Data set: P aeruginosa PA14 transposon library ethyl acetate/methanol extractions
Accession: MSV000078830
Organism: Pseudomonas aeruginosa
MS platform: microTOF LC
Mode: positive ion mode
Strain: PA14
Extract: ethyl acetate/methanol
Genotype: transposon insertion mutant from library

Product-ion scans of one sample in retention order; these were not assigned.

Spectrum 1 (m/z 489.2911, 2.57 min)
mass:
245.131 246.138 120.082 229.156 154.081 233.127 183.155 244.122 344.181 211.151 215.151 217.137 279.138 218.143 459.083 116.071 227.101 342.178 84.041 258.089 397.254 123.117
Abund:
100 17 15 11 10 9 7 6 6 5 5 5 5 4 4 4 4 4 4 4 4 3

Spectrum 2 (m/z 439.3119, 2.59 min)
mass:
229.157 326.209 183.151 211.145 86.099 230.160 327.213 70.067 98.061 184.155 126.057 116.070 212.147
Abund:
100 72 41 29 20 12 11 8 7 5 4 3 3

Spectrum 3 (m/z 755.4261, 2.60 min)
mass:
229.156 440.252 212.106 441.253 230.161 167.084 86.099 184.110 316.151 527.247 309.152 413.205 343.197 213.106 423.224 397.136 203.066 195.076 510.216 183.153 482.230 325.188
Abund:
100 82 75 19 12 11 11 9 8 8 7 7 7 7 6 5 5 4 4 4 4 4

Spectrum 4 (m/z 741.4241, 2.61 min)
mass:
230.114 365.217 512.288 183.152 484.292 337.226 155.084 513.287 217.135 366.228 188.146 252.134 120.082 594.325 268.169 240.169 485.306 197.127 302.156 286.196 165.062 185.164
Abund:
100 57 56 47 43 36 33 27 26 24 19 19 16 16 15 15 14 13 13 12 12 12

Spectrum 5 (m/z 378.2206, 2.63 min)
mass:
167.085 229.153 184.110 86.098 230.156 309.143 157.060 212.109 70.068 175.074 195.076 213.100 264.131 87.060 168.085 211.141 354.161 245.092 133.089 204.068 239.131 244.167
Abund:
100 80 59 57 46 45 43 37 35 35 28 18 18 17 16 15 13 13 12 12 12 12

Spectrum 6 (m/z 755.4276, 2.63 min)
mass:
229.158 440.251 212.106 441.252 230.161 184.113 527.244 343.198 309.152 413.207 316.154 213.109 167.087 203.069 325.193 553.335 442.253 300.120 510.212 423.236 86.100 292.138
Abund:
100 98 96 20 12 12 11 10 10 9 8 8 7 7 7 6 6 6 6 5 5 4

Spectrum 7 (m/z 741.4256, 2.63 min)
mass:
512.285 230.118 365.219 484.285 337.221 240.174 252.138 485.295 183.154 245.131 217.136 284.139 155.083 231.124 400.206 513.292 211.149 594.327 169.140 229.151 736.512 188.147
Abund:
100 70 33 32 30 28 23 23 20 19 19 18 17 17 16 15 14 14 12 9 9 8

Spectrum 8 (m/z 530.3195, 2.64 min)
mass:
229.156 155.082 286.183 245.126 231.153 230.160 120.082 263.151 284.136 383.237 156.087 180.028 376.222 70.070 302.161 350.087 335.163 407.134 219.151 459.232 89.076 337.255
Abund:
100 29 16 13 12 12 11 11 10 10 8 8 8 8 8 7 7 7 7 7 6 6

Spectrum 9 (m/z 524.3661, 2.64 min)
mass:
169.133 197.129 185.167 213.159 229.158 310.216 186.169 215.142 326.211 312.196 116.071 263.149 198.130 245.128 227.067 415.211 261.093 191.106 170.146 155.119 220.153 248.071
Abund:
100 77 32 25 23 17 17 16 15 15 13 13 11 11 9 9 9 8 8 8 7 7

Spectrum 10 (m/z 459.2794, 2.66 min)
mass:
263.140 360.193 169.136 197.130 264.142 361.193 70.068 364.223 198.141 229.152 247.058 265.146 166.089 294.199 215.132 293.040 296.180 319.227 171.130 214.123 387.243 71.066
Abund:
100 73 47 32 15 15 14 14 7 7 6 6 5 5 5 4 4 4 4 4 4 4

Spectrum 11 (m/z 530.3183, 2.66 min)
mass:
229.159 155.084 217.136 286.179 230.160 127.091 245.130 383.233 120.083 156.091 303.154 269.165 384.243 284.130 399.197 270.146 240.115 385.151 231.162 185.170 70.067 121.082
Abund:
100 24 20 19 18 18 17 16 15 8 8 7 7 7 7 6 5 5 5 5 5 5

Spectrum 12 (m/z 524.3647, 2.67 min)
mass:
197.129 169.136 217.133 215.153 229.162 213.164 263.141 136.079 198.133 312.203 227.053 247.139 86.099 310.212 185.165 341.989 358.171 376.148 230.166 425.273 72.079 296.213
Abund:
100 62 20 19 13 13 13 12 11 10 10 10 9 9 9 9 9 9 8 8 8 8

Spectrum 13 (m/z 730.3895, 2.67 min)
mass:
244.169 217.138 340.134 226.158 488.287 245.169 489.285 147.113 70.068 459.207 167.085 243.082 218.139 487.200 384.326 381.731
Abund:
100 40 27 21 19 12 9 6 6 6 6 5 5 5 4 4

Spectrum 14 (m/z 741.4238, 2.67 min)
mass:
230.117 512.282 155.082 484.284 252.138 337.235 485.291 229.155 365.219 344.170 302.160 217.138 360.189 244.141 254.152 513.310 268.180 462.283 183.152 224.143 338.239 415.209
Abund:
100 40 38 33 24 23 23 23 19 19 18 18 17 14 12 12 11 11 10 10 10 10

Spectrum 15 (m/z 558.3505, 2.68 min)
mass:
360.192 263.144 213.092 264.138 361.201 230.158 327.202 357.207 229.155 502.494 247.113 495.475 348.277 447.210 70.062 504.425 328.210 171.144 169.140 183.116 251.153 344.173
Abund:
100 69 29 19 15 14 13 12 11 10 9 9 9 9 9 9 8 8 8 8 8 8

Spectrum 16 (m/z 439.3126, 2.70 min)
mass:
211.147 183.152 229.157 326.210 212.150 86.098 116.073 184.154 324.229 70.067 98.062
Abund:
100 80 18 13 11 11 10 8 5 5 4

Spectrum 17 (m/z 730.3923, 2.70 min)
mass:
244.168 217.134 340.132 226.157 488.286 147.115 459.210 129.105 245.165 391.239 487.191 167.084 489.286
Abund:
100 23 18 17 11 9 8 7 6 4 4 4 3

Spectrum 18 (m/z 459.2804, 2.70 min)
mass:
263.142 360.194 197.128 169.136 364.225 264.146 361.192 70.068 251.145 195.111 98.064 358.171 214.085 233.149 223.161 328.187 309.086 378.215 395.210 126.127 138.055 272.181
Abund:
100 78 36 18 11 11 11 8 8 7 7 7 6 5 5 5 5 5 5 5 5 5

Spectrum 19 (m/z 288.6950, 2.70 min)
mass:
110.075 178.135 223.158 251.153 95.062 70.066 220.152 116.073 179.140 155.103 181.107 228.110 86.096 206.135 283.120 179.012 85.091 224.165 119.063 233.144 149.971 285.086
Abund:
100 50 46 36 21 16 15 11 11 10 10 8 8 8 8 7 7 7 7 6 6 6

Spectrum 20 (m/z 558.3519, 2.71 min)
mass:
360.193 263.140 361.198 171.151 264.145 195.109 199.152 98.062 326.204 229.160 183.146 362.194 308.112 130.065 217.126 223.151 247.106
Abund:
100 85 22 10 10 7 6 5 5 5 5 4 3 3 3 3 3

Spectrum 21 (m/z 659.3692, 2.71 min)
mass:
344.185 169.100 245.124 227.105 199.107 345.184 141.105 229.119 491.252 217.137 247.123 374.175 316.164 326.200 218.152 228.107 288.181 542.252 266.158 397.710 628.239 269.099
Abund:
100 26 25 24 22 21 16 11 11 8 7 7 7 6 6 6 6 5 5 5 5 4

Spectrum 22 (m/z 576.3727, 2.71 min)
mass:
223.155 211.146 251.149 183.152 229.151 110.069 326.209 184.148 178.140 461.286 324.236 234.125 439.278 206.130 493.872 244.101 199.127 207.157 328.002 370.139 483.272 331.242
Abund:
100 89 81 66 49 35 33 29 25 23 22 20 19 17 16 16 14 14 14 14 14 13

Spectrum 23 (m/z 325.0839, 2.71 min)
mass:
190.034 172.041 173.052 164.087 146.031 120.046 192.037 191.043 234.098 182.092 237.082 92.048 167.074 215.103 227.101 202.106 233.173 129.064 152.054 203.110 128.052 168.138
Abund:
100 40 34 21 19 18 18 14 11 10 10 10 10 9 9 9 9 8 8 8 8 8

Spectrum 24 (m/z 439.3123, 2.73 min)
mass:
211.147 183.153 229.157 116.072 86.099 212.150 70.068 326.209 98.061 184.157 324.231 230.156 327.213
Abund:
100 82 32 15 14 13 12 11 6 6 5 4 3

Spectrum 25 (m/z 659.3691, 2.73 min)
mass:
344.184 227.105 169.099 229.122 199.109 316.166 491.253 141.105 345.186 217.134 247.130 120.085 298.157 326.176 245.131 228.108
Abund:
100 37 26 17 14 13 12 12 11 11 7 7 6 5 4 3

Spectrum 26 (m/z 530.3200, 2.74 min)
mass:
229.157 155.083 383.231 217.137 286.180 127.090 230.161 302.151 218.135 287.178 284.137 120.084 86.100 135.018 240.174 252.143 189.146 183.152 141.106 393.209
Abund:
100 34 27 14 11 10 9 8 7 6 6 5 5 5 4 4 4 3 3 3

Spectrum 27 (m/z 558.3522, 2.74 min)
mass:
360.193 263.142 264.147 361.195 195.115 171.155 70.064 199.146 362.195 126.055 166.089
Abund:
100 99 12 12 7 6 4 4 4 4 4

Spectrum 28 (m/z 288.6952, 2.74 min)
mass:
110.074 223.157 178.136 70.066 206.133 116.073 251.153 181.116 224.158 187.100 145.063 137.070 111.076 218.133 202.106 86.097 179.132 199.145 143.097 222.152 138.079 183.146
Abund:
100 59 57 13 12 11 11 9 8 7 6 6 6 6 5 5 5 5 5 5 5 5

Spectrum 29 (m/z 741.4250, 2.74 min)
mass:
230.116 512.283 337.226 365.223 484.296 183.151 217.135 240.171 155.083 245.126 252.139 268.167 399.195 513.285 302.149 338.213 231.120 485.285 211.149 514.292 344.186 285.196
Abund:
100 71 60 44 40 29 26 26 26 18 18 16 13 13 13 13 11 10 9 9 9 8

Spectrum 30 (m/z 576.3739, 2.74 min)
mass:
211.148 251.154 223.157 183.152 326.210 178.138 461.286 110.072 229.154 184.161 224.154 410.691 234.128 518.725 252.158 348.125 159.098 342.166 199.091 228.168 462.280 485.171
Abund:
100 95 54 52 52 33 20 15 14 13 13 11 11 11 10 10 9 9 9 9 9 9

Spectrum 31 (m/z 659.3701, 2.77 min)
mass:
344.185 227.106 169.099 229.122 199.112 141.105 345.185 245.128 217.137 326.170 316.166 120.083 491.253 298.158 228.111 247.133 317.173 183.114 170.104
Abund:
100 28 23 17 15 14 14 11 10 10 8 8 8 8 4 4 4 3 3

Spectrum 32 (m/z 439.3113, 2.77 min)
mass:
211.147 183.153 229.156 326.210 86.099 70.067 212.149 230.163 324.238 327.218 184.151 325.237 98.061 213.145 309.288 116.070 261.087 328.221 102.021 132.079 320.279 68.041
Abund:
100 94 34 26 17 15 11 9 9 8 7 6 5 5 5 5 5 4 4 4 4 4

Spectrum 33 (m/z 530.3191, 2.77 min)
mass:
229.156 155.083 127.090 286.180 383.232 217.133 245.129 284.146 70.069 183.157 371.211 230.156 120.084 252.133 302.148 156.087 240.174 302.676 384.231 274.162 393.233 200.100
Abund:
100 33 30 22 18 17 13 12 11 9 9 8 8 6 6 5 5 4 4 4 4 4

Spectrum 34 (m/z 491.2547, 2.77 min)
mass:
245.129 217.136 376.176 201.111 116.072 229.107 263.144 104.057 181.100 120.083 246.137 328.177 329.157 302.155 326.181 361.193 105.056 151.074 159.066 474.130 148.080 344.149
Abund:
100 74 54 52 43 39 37 32 31 23 21 15 15 13 12 12 12 12 12 12 11 11

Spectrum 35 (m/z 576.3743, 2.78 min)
mass:
251.152 183.151 223.158 211.146 326.208 178.138 229.158 110.071 461.274 212.148 383.439 185.161 206.128 496.312 433.287 138.067 545.303 252.148 297.223 151.019 328.152 169.165
Abund:
100 67 67 64 41 36 36 22 12 10 10 10 10 9 8 8 8 7 7 7 7 7

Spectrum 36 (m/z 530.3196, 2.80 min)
mass:
229.157 155.083 127.089 286.177 120.082 383.229 230.162 217.133 274.156 284.133 245.133 399.204 384.228
Abund:
100 28 25 17 15 14 13 6 5 5 4 4 3

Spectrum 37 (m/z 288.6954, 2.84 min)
mass:
110.074 223.156 178.136 116.072 251.152 95.064 179.140 86.100 70.069 111.076 83.063 224.161 107.065 122.065 205.135 252.164 71.071 177.141 233.140 206.130 155.096 225.165
Abund:
100 63 59 24 16 13 10 9 8 8 8 7 6 5 5 5 4 4 4 4 3 3

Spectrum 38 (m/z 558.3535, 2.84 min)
mass:
360.191 263.142 264.145 361.198 195.117 167.120 199.147 229.151
Abund:
100 99 14 9 5 5 5 4

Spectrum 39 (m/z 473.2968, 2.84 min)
mass:
229.157 217.133 70.071 247.048 218.141 231.161 116.076 263.149 86.100 121.089 219.066 338.239 152.078 223.027 417.123 87.055 156.002 276.103 376.213 186.151 215.150 246.059
Abund:
100 43 19 17 12 11 7 7 7 6 6 6 6 6 6 6 6 6 6 6 5 5

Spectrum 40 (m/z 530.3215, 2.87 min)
mass:
229.158 155.084 127.090 230.161 217.137 120.085 284.143 383.228 183.156
Abund:
100 26 17 9 6 5 5 3 3

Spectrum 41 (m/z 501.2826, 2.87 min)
mass:
230.116 213.091 183.153 337.230 261.126 136.079 155.086 233.132 229.103 245.133 252.137 217.138 231.118 204.142 184.082 365.222 415.187 127.089 70.067 302.189 269.164 240.169
Abund:
100 41 40 39 30 22 21 20 18 17 17 15 13 13 12 11 10 10 9 9 9 8

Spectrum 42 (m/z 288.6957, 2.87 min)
mass:
110.073 223.159 178.137 251.151 224.160 116.073 179.144 95.063 83.064 138.132 166.067 123.061 252.158 206.131 70.068 159.082 270.187 119.070 122.066 164.081 190.138 84.083
Abund:
100 60 54 27 22 15 12 9 9 9 8 8 8 7 7 6 6 5 5 5 5 5

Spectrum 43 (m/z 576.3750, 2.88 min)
mass:
251.154 223.157 211.146 183.151 178.134 110.075 326.208 229.160 252.157 462.282 327.206 224.155 138.072 225.165 116.074 206.131 154.121 127.095 213.132 220.134 147.089 212.153
Abund:
100 98 62 40 34 31 31 21 15 15 14 12 11 10 9 8 7 7 7 7 7 6

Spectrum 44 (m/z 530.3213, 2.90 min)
mass:
229.159 155.084 127.091 230.160 284.144 120.083 302.152 70.066 274.156 156.090
Abund:
100 22 20 9 5 4 4 4 4 3

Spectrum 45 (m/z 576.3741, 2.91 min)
mass:
211.145 251.151 326.204 183.150 110.073 223.155 229.160 461.298 257.138 127.088 373.187 217.137 167.058 230.156 144.106 246.138 385.114 227.063 155.120 227.178 349.182 498.132
Abund:
100 44 38 36 27 23 20 17 15 14 13 12 12 12 11 11 11 11 11 11 11 11

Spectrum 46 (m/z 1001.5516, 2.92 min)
mass:
337.226 365.220 230.116 183.150 594.326 366.216 245.134 772.402 217.128 408.188 155.085 399.210 609.343 500.282 505.249 577.310 229.158 252.132 261.113 329.193 530.303 338.229
Abund:
100 86 74 47 45 33 26 21 19 19 17 17 17 16 15 15 15 15 15 14 14 14

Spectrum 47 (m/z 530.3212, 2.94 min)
mass:
229.158 155.085 127.090 230.160 284.139 70.067 302.148 217.137 128.090 245.132 274.156
Abund:
100 26 25 13 11 5 4 4 4 3 3

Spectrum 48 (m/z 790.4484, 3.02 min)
mass:
383.229 229.156 155.083 286.181 261.125 384.235 530.305 233.130 217.133 230.165 287.178 127.091 365.216 408.195 399.198 120.086 245.126 302.144 400.192 409.197 362.191 390.179
Abund:
100 45 23 21 20 15 14 12 11 10 9 8 7 7 7 6 6 6 6 5 5 5

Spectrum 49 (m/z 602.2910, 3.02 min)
mass:
217.133 245.130 340.136 257.096 167.082 263.141 218.140 70.070 215.084 243.090 281.139 116.068 229.149 331.126 341.138 176.065 342.165 117.075 227.085 211.152 312.135 408.201
Abund:
100 85 39 33 29 22 21 21 15 13 12 11 11 11 10 10 9 9 9 9 9 9

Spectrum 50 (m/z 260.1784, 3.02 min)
mass:
175.065 159.070 172.077 162.062 186.091 120.095 176.068 184.070 144.044 146.055 108.056 147.068 161.098 188.064 133.055 160.080 204.177 188.139 258.099 158.062 189.084 242.163
Abund:
100 84 63 50 34 33 32 32 28 28 27 27 27 25 23 22 22 21 21 19 19 19

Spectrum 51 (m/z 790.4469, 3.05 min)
mass:
383.230 229.156 286.177 261.126 233.132 155.085 136.079 408.191 384.232 217.135 530.294 245.130 562.269 385.237 70.064 337.225 531.293 120.084 240.172 386.239 230.169 270.148
Abund:
100 52 30 21 14 12 12 11 11 9 9 8 7 6 5 5 5 4 4 4 4 4

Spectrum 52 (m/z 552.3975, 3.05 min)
mass:
229.157 211.148 183.152 324.231 212.152 439.293 184.159 230.161 306.224 229.035 374.714 229.277 278.229 490.874 151.984 240.144 232.162 275.176 335.665 345.676 392.174 251.172
Abund:
100 70 39 12 12 10 9 9 6 6 6 5 5 5 5 5 4 4 4 4 4 4

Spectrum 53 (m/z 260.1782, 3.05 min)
mass:
175.067 146.063 132.050 188.079 159.074 258.158 147.076 185.083 155.079 188.138 161.041 91.054 174.058 176.065 184.113 206.012 116.057 172.087 189.084 210.085 243.116 214.123
Abund:
100 87 79 62 59 51 49 45 42 42 41 39 38 37 36 36 34 34 34 33 30 29

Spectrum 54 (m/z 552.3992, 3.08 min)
mass:
229.155 211.146 183.152 306.212 325.235 324.228 230.161 86.097 342.242 231.156 439.292 212.155 216.151 213.070 120.080 70.067 130.055 278.245 390.082 330.083 346.091 441.298
Abund:
100 48 46 13 11 10 9 6 6 6 5 4 4 4 4 3 3 3 3 3 3 3

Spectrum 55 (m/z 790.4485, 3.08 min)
mass:
383.229 229.154 286.180 233.129 136.079 384.234 261.126 530.298 217.139 155.079 408.195 230.163 505.237 390.185 245.135 531.290 70.070 562.267 137.077 409.179 287.188 120.083
Abund:
100 84 35 33 26 23 21 17 16 15 12 11 10 8 8 8 8 8 8 7 7 7

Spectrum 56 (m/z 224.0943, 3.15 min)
mass:
179.063 207.057 180.064 197.074 152.051 181.078 153.046 171.061 208.057
Abund:
100 33 13 7 7 7 6 4 4

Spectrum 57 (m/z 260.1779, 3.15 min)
mass:
175.065 159.068 147.070 146.061 200.103 162.070 75.025 176.065 148.065 188.067 174.066 99.050 187.065 198.094 172.079 202.097 257.086
Abund:
100 61 47 28 26 25 23 23 21 19 17 16 16 15 14 13 13

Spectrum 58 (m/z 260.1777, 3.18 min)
mass:
175.064 188.081 147.074 146.062 176.073 159.070 186.090 258.181 172.074 174.058 189.076 237.102 184.081 117.055 242.159 158.062 128.060 190.076 202.088 185.083
Abund:
100 50 29 27 23 22 21 19 19 19 16 16 15 15 15 14 13 13 12 11

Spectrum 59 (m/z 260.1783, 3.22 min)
mass:
175.066 159.069 147.069 158.062 188.066 200.106 146.063 189.081 133.055 172.079 156.089 242.154 176.061 160.075 129.060 202.079 187.092 258.153 144.082 161.082 184.082 130.073
Abund:
100 23 14 14 13 12 10 9 8 8 8 8 8 7 7 7 6 6 5 5 5 5

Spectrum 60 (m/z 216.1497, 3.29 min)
mass:
159.069 172.077 155.071 160.075 158.054 175.068 173.092 146.063 161.081
Abund:
100 29 18 16 15 10 8 7 7
